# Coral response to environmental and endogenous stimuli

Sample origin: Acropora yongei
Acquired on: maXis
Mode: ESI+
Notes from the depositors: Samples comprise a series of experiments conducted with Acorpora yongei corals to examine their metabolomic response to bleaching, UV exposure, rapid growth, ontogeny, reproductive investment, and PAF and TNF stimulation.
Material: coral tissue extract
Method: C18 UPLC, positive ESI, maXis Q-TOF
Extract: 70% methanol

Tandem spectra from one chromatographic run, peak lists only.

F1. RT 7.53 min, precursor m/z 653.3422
# above 50% of base peak
653.3467
# 20-50%
593.3252,575.3132
# 5-20%
635.3331,636.3367,549.3301,531.3284,594.3248,558.2885,501.2498,545.2653,561.2856,576.3160,181.1001,299.1766,209.0964,591.3467,617.3251

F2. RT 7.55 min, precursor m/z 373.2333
# above 50% of base peak
245.1146,246.1199
# 20-50%
158.1109,230.0936,235.1473,121.0641,140.0457,176.1078,285.1339,117.0771,213.1618,105.0695,143.0822,98.9794,204.1557,224.0807,321.1540
# 5-20%
173.0942

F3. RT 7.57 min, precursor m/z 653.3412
# above 50% of base peak
653.3459
# 5-20%
635.3305,561.2781,184.0750,313.1902,636.3349,436.2351,294.1395,367.2282,121.0641,177.0148,254.9030,535.3052,549.3413,266.1060,404.2719,347.1974,575.3127

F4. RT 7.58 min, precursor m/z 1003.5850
# above 50% of base peak
373.2342
# 20-50%
245.1153,374.2377
# 5-20%
164.0809,215.1384,216.1446,205.0888,193.0836,653.3432,189.0866,163.0698,355.2230,181.0834,214.1334,654.3680,121.0249,232.1513,371.1170

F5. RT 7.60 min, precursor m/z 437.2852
# above 50% of base peak
403.2812
# 20-50%
404.2820,349.1978
# 5-20%
107.9719,150.0608,393.2327,225.1458,239.1377,385.2662,203.0400,257.0971,332.1933,332.8571,417.9143,132.9272,264.2622,277.0963,335.2031

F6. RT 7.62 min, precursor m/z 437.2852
# above 50% of base peak
403.2804
# 20-50%
404.2799,349.2013
# 5-20%
350.1969,221.1134,334.2018,386.2649,405.2815,303.2437,375.2963,188.9144,177.0493,351.0462,406.2914,204.1078,178.0969,266.2978,98.9795

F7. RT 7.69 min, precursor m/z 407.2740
# above 50% of base peak
407.2742
# 20-50%
295.1497
# 5-20%
249.2315,281.1673,175.1478,179.1390,405.2209,104.1069,296.1549,349.1469,149.0240,184.0658,258.9350,335.2114,376.2915,167.1399,95.0824,245.1639

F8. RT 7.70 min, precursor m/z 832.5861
# above 50% of base peak
832.5947,814.5829
# 20-50%
815.5791
# 5-20%
445.3226,185.0880,184.0746,435.2631,704.4699,830.4863,355.2759,356.2180,616.1758,218.9213,216.9177,558.8386,798.5724,814.7789,361.2160

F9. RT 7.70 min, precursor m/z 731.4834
# above 50% of base peak
355.2239
# 20-50%
356.2266
# 5-20%
399.2513,273.1466,400.2472,550.8507,184.0735,223.0899,245.1483,232.1452,600.2595,271.1684,302.9213,717.3160,269.0620,289.1436,398.8921,431.8817

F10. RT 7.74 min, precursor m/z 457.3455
# above 50% of base peak
457.3449
# 5-20%
313.2018,215.1829,314.2016,158.9628,162.0260,454.3761,287.0424,331.2123,317.6789,371.2509,435.2170,149.0603,245.1076,295.1957,125.0309,355.0731,261.8314

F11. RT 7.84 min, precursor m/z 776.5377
# above 50% of base peak
184.0730
# 20-50%
776.5281
# 5-20%
125.0021,217.0760,95.0901,252.0924,277.1557,434.7566,413.2565,583.8297,185.0756,388.8837,294.9319,317.8707,415.9310,690.0921,276.9304,286.9044

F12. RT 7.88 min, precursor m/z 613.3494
# above 50% of base peak
553.3304
# 20-50%
225.1635,121.1001,554.3314,277.1898,201.0908,159.1150,211.1463,123.0436,223.1494,201.1331,157.0984,177.0547,197.1360,163.1149,143.0856,169.1037,299.1923

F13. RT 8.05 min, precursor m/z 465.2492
# above 50% of base peak
447.2415
# 20-50%
449.2437,448.2440,389.2397
# 5-20%
465.2533,463.2993,363.2884,295.1204,406.2356,390.2355,290.1127,404.2845,365.2293,263.9131,440.8576,377.2461,447.5181,205.0186

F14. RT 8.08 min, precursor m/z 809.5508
# above 50% of base peak
429.2579
# 20-50%
427.2434,428.2533,403.2830,430.2672
# 5-20%
404.2755,807.4432,398.8882,431.2558,273.1515,432.3210,271.1914,379.8283,243.9471,184.0741,335.8664,538.7689,807.5468

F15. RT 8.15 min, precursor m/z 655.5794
# above 50% of base peak
339.2882
# 20-50%
340.2917
# 5-20%
351.2253,384.2523,125.0556,375.3119,588.3398,642.0264,134.9910,383.2492,129.9566,341.3009,551.0099,234.0624,364.8793,294.9322,551.1781,243.0560

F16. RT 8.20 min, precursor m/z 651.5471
# above 50% of base peak
337.2702
# 20-50%
339.2903
# 5-20%
383.2631,338.2651,392.2705,158.9656,362.9356,340.2906,359.2032,242.9257,421.2204,277.1494,281.2695,383.1443,266.1778,388.2173,198.0742,222.8880

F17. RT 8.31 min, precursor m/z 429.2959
# above 50% of base peak
411.2856
# 20-50%
427.3433,412.2868
# 5-20%
427.3275,413.2894,429.3014,300.1984,301.2165,219.2161,404.2764,311.2987,351.2030,427.2747,341.1723,243.1739,411.2205,231.0458,181.0947

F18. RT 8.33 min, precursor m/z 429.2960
# above 50% of base peak
411.2869,412.2868
# 20-50%
429.3019,389.2991,315.1167,331.2038,121.1015
# 5-20%
119.0835,107.9658,240.1083,311.2906,98.0039,249.1817,204.0396,153.0918,192.1395,139.1172,175.1534

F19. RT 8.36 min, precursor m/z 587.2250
# above 50% of base peak
587.2280
# 5-20%
483.2294,107.0887,511.2092,544.2551,258.1642,527.2033,301.2063,511.3381,146.1039,585.3705,545.2431,543.2331,390.3300,327.0950,423.2449,512.2133,262.1123

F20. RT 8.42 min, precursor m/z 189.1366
# above 50% of base peak
149.1182,134.0973
# 20-50%
135.1001,121.0883,117.0687
# 5-20%
123.0099,145.0928,160.1169,161.1208,166.0305,159.1018,118.9365,128.9648,150.1243,106.9055

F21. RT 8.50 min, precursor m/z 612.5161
# above 50% of base peak
297.2059
# 20-50%
107.9636,195.1723,257.1449,131.0318,316.1735,339.9418,499.1079,164.0362,267.1623,360.8910,158.9630,239.2367,251.1266,425.1380,324.8991,458.9527,494.2558

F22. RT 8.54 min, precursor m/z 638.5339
# above 50% of base peak
638.5324
# 20-50%
338.1791
# 5-20%
139.0748,195.1757,226.9559,254.1538,282.8889,330.9318,356.2820,247.2562,381.2920,243.9347,357.1616,576.4338,297.2025,436.1605,282.0976,383.2336

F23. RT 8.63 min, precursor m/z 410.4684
# above 50% of base peak
410.4697
# 5-20%
139.1126,135.0999,253.1400,139.9895,279.1544,158.1889,278.2374,299.1961,214.2678,237.1050,186.2191,191.1038,295.1514,365.2715,150.1301,355.1791,143.0125

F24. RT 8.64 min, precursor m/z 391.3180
# above 50% of base peak
179.1430
# 20-50%
180.1441
# 5-20%
391.3145,123.0795,133.1002,193.1551,180.1854,335.2612,109.0666,123.1137,125.1002,119.0874,118.0786,149.1311,137.1351,163.1451,135.0767,137.0592

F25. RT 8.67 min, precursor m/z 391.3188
# above 50% of base peak
123.0815,179.1441,335.2581
# 20-50%
137.0941,95.0859,336.2608,359.2993,391.3147,116.0653,133.9756
# 5-20%
317.2482,350.2751,193.1643,241.0250,119.0863,178.1687,109.0645,177.1581

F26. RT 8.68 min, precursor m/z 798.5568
# above 50% of base peak
184.0729
# 20-50%
185.0761,798.5654
# 5-20%
226.9571,277.1130,125.0534,372.9255,429.2599,379.9218,441.2881,535.8679,431.3071,463.2950,466.3499,385.2586,481.4083,295.8148,611.4926

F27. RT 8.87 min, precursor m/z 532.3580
# above 50% of base peak
532.3571
# 20-50%
195.9374
# 5-20%
224.1348,530.4085,403.8887,530.3731,459.4096,119.0842,200.9556,237.9576,460.8952,181.0921,329.2437,395.0941,368.3128,310.9338,200.9810,515.3467

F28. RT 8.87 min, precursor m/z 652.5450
# above 50% of base peak
652.5505
# 20-50%
310.9225,650.5090,207.1687
# 5-20%
158.9633,302.1984,213.0460,227.1242,309.8819,123.0806,309.2098,141.0889,226.9562,285.3160,302.9253,477.2084,107.9667,225.1908

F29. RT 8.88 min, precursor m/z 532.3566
# above 50% of base peak
532.3564
# 20-50%
166.0893,332.2582,188.1028
# 5-20%
200.1042,375.1305,249.9611,368.9848,133.0906,226.9499,306.1966,530.6376,213.1038,326.9003,530.3901,221.0821,349.2698,327.9157

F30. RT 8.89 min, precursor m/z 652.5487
# above 50% of base peak
652.5470
# 5-20%
309.2032,650.5405,367.3200,97.0623,537.2919,381.1560,125.1223,165.1609,594.3502,250.2664,282.9004,366.3023,650.4599,225.1188,396.3604,174.9530,368.2780

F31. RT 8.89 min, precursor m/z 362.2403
# above 50% of base peak
362.2450
# 5-20%
179.1448,149.1334,104.9615,161.0145,295.1133,263.2505,149.0192,158.9630
# below 5%
359.3690

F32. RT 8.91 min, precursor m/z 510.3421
# above 50% of base peak
510.3461
# 20-50%
287.0831,262.0281,113.0554,251.1265,466.2549,285.9311,419.3392,177.0096,341.1977,393.2246,288.8054,374.2367,446.7728,476.4124,288.9677,218.9184,502.2427

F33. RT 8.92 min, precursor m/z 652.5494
# above 50% of base peak
652.5526
# 20-50%
226.9529,368.2758,207.1710,268.8564,208.1792,379.9330,149.1358
# 5-20%
419.3555,218.9213,436.3600,253.1363,109.0956,197.0865,325.2363,649.4448,323.0936,309.2092

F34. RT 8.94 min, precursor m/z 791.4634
# above 50% of base peak
791.4699
# 5-20%
789.5499,729.4968,788.5562,788.6121,184.0704,243.9475,517.2679,775.7102,185.0694,135.0004,226.9510,729.5707,146.9881,452.2122,787.5460,238.0621,624.8475

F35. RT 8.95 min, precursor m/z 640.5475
# above 50% of base peak
640.5494
# 20-50%
297.2053
# 5-20%
195.1732,638.5373,298.2054,144.1014,563.4573,285.2778,243.9380
# below 5%
213.1882,216.9179,244.2240,167.1838,152.1500,268.9480,252.1622,256.1630,297.2472

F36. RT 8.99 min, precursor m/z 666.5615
# above 50% of base peak
666.5693
# 20-50%
417.2993,243.9442,297.2026,397.2487,390.0978,329.2385,160.0741
# 5-20%
158.9832,465.2245,226.9446,311.2917,216.9209,393.1421,128.9585,311.9205,288.8902,293.2894

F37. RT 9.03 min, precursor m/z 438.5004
# above 50% of base peak
438.5008
# below 5%
114.1245,133.9756,214.2472,186.2196,395.2322,134.9633,242.2823,270.3130,307.2179,363.1897,167.1041,215.2504,360.0259,255.1638,263.9712,363.2807,243.2919

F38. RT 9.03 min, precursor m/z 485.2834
# above 50% of base peak
417.3016
# 20-50%
385.2672
# 5-20%
430.2169,483.3864,323.2263,418.2957,426.2715,482.5135,158.9756,417.3369,330.1902,289.1507,349.1956,386.2669,419.3157,454.2496,466.2939,420.2937

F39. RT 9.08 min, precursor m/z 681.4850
# above 50% of base peak
540.4736,638.4442,681.4845
# 20-50%
541.4791,639.4420,90.9788,120.9751,208.9440,210.1107,679.4436,250.1628,330.8418,166.0101,164.0078,226.9532,540.3276
# 5-20%
200.9516,214.9675

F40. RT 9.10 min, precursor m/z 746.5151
# above 50% of base peak
746.5165
# 20-50%
336.9334
# 5-20%
226.9480,437.2343,158.9658,298.9209,226.8335,390.8769,477.7740,697.4481,219.0985,319.9042,320.8624,390.3459,658.8218,200.9515,404.9094,715.3096

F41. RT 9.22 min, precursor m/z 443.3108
# above 50% of base peak
411.2846,443.3171
# 5-20%
99.0450,218.1039,147.1136,389.3146,412.2816,150.1390,246.0814,441.3553,237.1142,414.3099,373.2717,331.2764,165.0857,414.0669,250.1408,123.0740

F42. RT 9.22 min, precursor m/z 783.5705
# above 50% of base peak
393.2986,413.2657
# 20-50%
394.3004,414.2686
# 5-20%
415.2707,395.3039,184.0743
# below 5%
301.1382,443.3126,200.9573,311.1375,362.9238,417.3652

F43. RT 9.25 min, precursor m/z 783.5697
# above 50% of base peak
393.2961
# 20-50%
413.2658,414.2675
# 5-20%
394.3019,184.0737,443.3100,765.5938,444.3193,364.9174,226.9487,126.0033,296.0920,524.8181,439.9679,135.0096,430.9066
# below 5%
417.2962,413.1922

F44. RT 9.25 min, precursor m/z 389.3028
# above 50% of base peak
149.0233,179.1426
# 20-50%
123.0792,173.1337,191.1421
# 5-20%
193.1573,167.0374,124.0849,177.1248,185.1315,141.0947,206.1570,208.1506,180.1372,184.8858,229.1620,107.9698,269.2353

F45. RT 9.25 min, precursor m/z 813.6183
# above 50% of base peak
443.3137
# 20-50%
444.3148
# 5-20%
445.3224,411.2822,150.1267,336.9261,226.9521,218.9245
# below 5%
393.3315,579.2567,393.2924,404.9068,443.0037,151.1330,324.1895,422.2503,200.9507,392.2823

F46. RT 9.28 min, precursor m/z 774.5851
# above 50% of base peak
774.5856
# 5-20%
158.9653,184.0734,296.9894,226.9493,413.2586,347.1267,282.8734,393.2914,399.2258,435.9103,473.2463,772.5023,403.3399,294.9386,184.8902,408.3353,426.8504

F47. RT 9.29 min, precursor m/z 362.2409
# above 50% of base peak
362.2416
# 20-50%
158.9652
# 5-20%
345.2308,104.9655,227.8710,318.1685,169.0854,136.1099,331.2646,105.0695,180.1449,347.1600,319.2237,122.9743

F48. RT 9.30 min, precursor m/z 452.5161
# above 50% of base peak
452.5152
# 5-20%
261.0237,413.2886,217.1521,189.0181,223.0897,333.3360,184.8875,183.0143,137.0496,387.1742,185.8847,239.1281,301.1295,259.0821,142.9550,171.0032,433.3300

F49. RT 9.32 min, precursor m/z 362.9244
# above 50% of base peak
226.9531,158.9604
# 20-50%
357.3837,348.2963,303.2231,307.2249,331.3014,191.1311,137.0568,177.1289,223.0871,294.9698,345.1427,102.9487,338.3221,361.2451,300.0949,175.0848

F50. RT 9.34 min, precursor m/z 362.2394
# above 50% of base peak
362.2433
# 5-20%
257.2344,158.9672,307.2250,90.9769,133.0994,104.9698,226.9681,179.1396,335.3199,346.2492
# below 5%
226.9441,257.1930,122.0912

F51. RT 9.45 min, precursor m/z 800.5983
# above 50% of base peak
800.6074
# 20-50%
226.9520,797.5127,243.0750,464.8176
# 5-20%
294.9533,430.9115,213.0723,396.8805,544.3835,522.8286,396.9321,465.2124,533.3608,414.2819,476.9872,185.0803,474.9335

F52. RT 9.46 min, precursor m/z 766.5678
# above 50% of base peak
184.0729
# 20-50%
393.2894,226.9557
# 5-20%
158.9666,107.9680,215.1019,427.8722,185.0760,375.8719,492.8245,406.1841,409.1535,295.9350,406.8702,709.8488,355.8848,200.9470,352.9250

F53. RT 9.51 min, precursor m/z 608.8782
# above 50% of base peak
200.9516
# 20-50%
336.9237
# 5-20%
158.9621,252.8673,257.2310,278.1374,337.8425,404.2802,347.1790,135.0049,253.1744,269.8723,393.2918,249.0589,265.9666,294.9492,268.9479,369.2831

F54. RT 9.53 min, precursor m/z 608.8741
# above 50% of base peak
200.9520
# 20-50%
393.2989,226.9521,336.9282
# 5-20%
284.9997,270.9850,268.9439,606.8845,265.9503,607.3602,339.2523,216.9090,309.1882,242.9317,284.8754,480.8316,339.1350,349.2661

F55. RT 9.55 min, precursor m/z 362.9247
# above 50% of base peak
158.9638,361.2471,226.9495,179.1378
# 20-50%
191.1724,321.2793,167.1584,296.8596,241.2475,279.1142,313.1061,270.2813,90.9731,307.2319,251.0889,273.1945,361.2884,303.2300

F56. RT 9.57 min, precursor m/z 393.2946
# above 50% of base peak
179.1421
# 20-50%
391.3152
# 5-20%
180.1467,109.0623,391.7066,128.9511,318.2895,323.2617,378.1545,359.2858,391.2047,149.0167,329.1312,173.0157,124.0804,281.1724,98.0313,151.1573

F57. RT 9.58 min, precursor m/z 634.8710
# above 50% of base peak
226.9510
# 20-50%
294.9415,362.9247
# 5-20%
227.9567,587.4514,158.9667,466.5298,371.0863,227.0248,333.9579,393.2916,362.3288,573.3796,430.8276,498.9031,401.3562,568.1212,306.1511

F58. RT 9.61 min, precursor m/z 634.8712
# above 50% of base peak
226.9504
# 20-50%
215.1012,362.8554,294.9352,248.0232
# 5-20%
175.0266,218.9153,158.9623,381.3110,164.0743,200.9523,265.9533,362.9256,493.3000,291.9080,501.2750,176.9803,177.0862

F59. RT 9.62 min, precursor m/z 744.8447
# above 50% of base peak
200.9520,336.9317
# 20-50%
426.1605,404.9136
# 5-20%
309.1953,472.9742,616.8582,337.9340,226.9510,684.7860,132.9869,185.0800,393.2980,607.5076,467.5366,202.9946,513.8248,294.9510

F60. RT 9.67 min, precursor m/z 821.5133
# above 50% of base peak
821.5179,226.9500
# 20-50%
764.5179,613.4184,285.9282,763.5098,376.8792,111.0773
# 5-20%
413.1603,425.1305,385.8646,158.9663,294.9872,413.8748,368.8937,404.9173,472.9012,758.5350

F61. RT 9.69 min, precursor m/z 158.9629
# above 50% of base peak
146.0827
# 20-50%
118.0678
# 5-20%
144.0807,104.0490,156.0858,98.9618,145.0746,117.0580,142.0597,146.1544

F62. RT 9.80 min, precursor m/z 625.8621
# above 50% of base peak
200.9538
# 20-50%
226.9539,218.9235
# 5-20%
265.1858,286.9863,90.9771,285.9333,216.9230,404.9259,379.1550,422.8732,238.8984,282.9582,164.1259,268.9291,175.9474,217.9373,336.9277

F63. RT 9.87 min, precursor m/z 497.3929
# above 50% of base peak
158.9624,497.3951
# 20-50%
226.9539,495.5740
# 5-20%
353.1076,159.9707,460.3353,159.9794,182.0896,372.2684,427.3117,495.3805,227.9585,281.9040,432.3867,455.3126,111.1129,351.1806

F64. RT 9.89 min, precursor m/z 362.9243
# above 50% of base peak
158.9632
# 20-50%
150.1365,149.1238,179.1503,87.0399,123.0762,232.0543,123.0408
# 5-20%
240.0593,226.9517,104.9657,180.1426,219.1514,243.1027,350.1895,133.1017,229.0778,91.0035

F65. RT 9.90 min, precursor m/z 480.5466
# above 50% of base peak
480.5487
# 5-20%
191.0872,109.1082,206.0400,175.9497,183.0659,441.2840,239.1502,243.1337,208.0646,288.2615,250.0243,107.9637,208.8979,194.8830,226.8782,135.0073,412.1938

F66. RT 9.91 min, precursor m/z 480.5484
# above 50% of base peak
480.5485
# 5-20%
244.1028,240.2686,230.0607,200.9583,403.3007,345.1243,414.2569,242.2872,277.1593,217.1144,458.8081,388.3075,463.2221,410.2888,221.1474,282.3152,216.9238

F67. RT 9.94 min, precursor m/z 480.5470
# above 50% of base peak
480.5512
# 5-20%
134.0932,216.9151,167.9852,324.3186,175.9602,242.2864,441.2923,400.8586,154.0509,257.3079,334.1075,323.1871,134.9958,258.2816,345.1984,291.1509,135.0536

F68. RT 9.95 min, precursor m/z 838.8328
# above 50% of base peak
362.9236,226.9514
# 20-50%
431.9024,430.9197,333.1633,294.9457,499.9174,413.2364,311.9132,158.9646,505.0341,500.8433
# 5-20%
362.8557,363.1325,520.8587,564.8342,502.8897,395.9524

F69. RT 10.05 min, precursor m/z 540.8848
# above 50% of base peak
200.9522
# 20-50%
135.0036
# 5-20%
538.3150,292.8753,270.9756,158.9662,267.0587,226.8724,306.8940,295.1821,445.2689,475.2976,364.2984,365.1916,471.3619,539.3521,502.3552,481.3039

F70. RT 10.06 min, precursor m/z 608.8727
# above 50% of base peak
200.9535
# 5-20%
336.9298,158.9669,226.9489,150.1122,243.9444,357.1471,184.8884,268.9425,286.0056,320.8521,334.9813,294.9257,142.0242,533.1812,443.3728,378.9258,175.1429

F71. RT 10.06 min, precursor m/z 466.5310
# above 50% of base peak
466.5289
# 5-20%
135.0005,167.0760,215.0667,169.0470,292.3068,399.2547,107.9658,259.0861,206.0887,262.8636,240.9109,355.2654,129.0079,180.1133,464.3098,175.9392,251.1270

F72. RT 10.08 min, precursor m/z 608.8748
# above 50% of base peak
200.9515
# 5-20%
226.9513,336.9296,407.0782,393.3117,252.8706,281.0425,213.0545,437.1879,416.3211,404.9769,109.0998,381.3155,204.0650,606.8849,252.8991,378.9099,413.2610

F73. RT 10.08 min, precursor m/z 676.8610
# above 50% of base peak
336.9221,200.9526
# 20-50%
404.9111,226.9517,540.8845
# 5-20%
472.9021,265.9583,337.9305,286.8237,463.3676,175.1322,473.8945,504.8511,544.8647,401.8352,402.9010,498.9037,390.7780

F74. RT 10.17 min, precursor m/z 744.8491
# above 50% of base peak
200.9518
# 20-50%
336.9276,226.9511,404.9077,424.1788,337.8501
# 5-20%
501.8955,271.9460,676.4741,158.9619,216.9239,370.2095,371.2173,472.9006,172.0487,369.9070,174.9453,362.9281
